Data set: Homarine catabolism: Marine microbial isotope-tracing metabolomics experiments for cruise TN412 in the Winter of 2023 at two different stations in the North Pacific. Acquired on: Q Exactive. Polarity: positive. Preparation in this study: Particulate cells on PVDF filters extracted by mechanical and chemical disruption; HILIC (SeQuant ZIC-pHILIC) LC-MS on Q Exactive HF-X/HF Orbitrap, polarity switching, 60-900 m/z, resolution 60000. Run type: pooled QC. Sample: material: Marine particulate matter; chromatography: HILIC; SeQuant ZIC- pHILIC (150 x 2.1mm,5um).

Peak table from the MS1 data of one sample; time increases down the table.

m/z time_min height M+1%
350.743 10.19 5.5e4 -
170.092 10.19 3.4e4 -
188.092 10.20 8.3e4 -
232.829 10.20 4.3e4 -
279.159 10.20 2.9e4 -
148.042 10.22 1.2e5 -
294.782 10.22 6.5e4 -
109.101 10.22 3.3e4 -
288.203 10.22 3.3e4 -
200.980 10.23 2.1e5 -
218.113 10.23 4.9e4 -
112.050 10.23 4.0e4 -
139.972 10.23 3.8e4 -
86.061 10.25 1.7e5 -
134.109 10.25 6.5e4 -
250.128 10.25 6.4e4 -
256.081 10.25 6.0e4 -
111.806 10.25 3.5e4 -
112.420 10.25 3.0e4 -
148.043 10.26 1.5e5 -
228.232 10.26 4.0e4 -
290.269 10.26 3.8e4 -
722.977 10.28 4.5e4 -
140.107 10.28 3.1e4 -
190.144 10.28 3.1e4 -
93.022 10.30 4.4e4 -
236.823 10.30 4.0e4 -
170.048 10.31 1.9e5 -
112.051 10.31 4.3e4 -
95.050 10.33 8.4e4 -
89.060 10.33 3.2e4 -
215.897 10.34 4.1e4 -
193.134 10.34 4.0e4 -
166.097 10.34 3.5e4 -
348.746 10.34 3.0e4 -
127.087 10.34 3.0e4 -
60.058 10.34 3.0e4 -
169.106 10.36 1.5e5 -
167.106 10.36 9.0e4 -
336.326 10.36 3.9e4 -
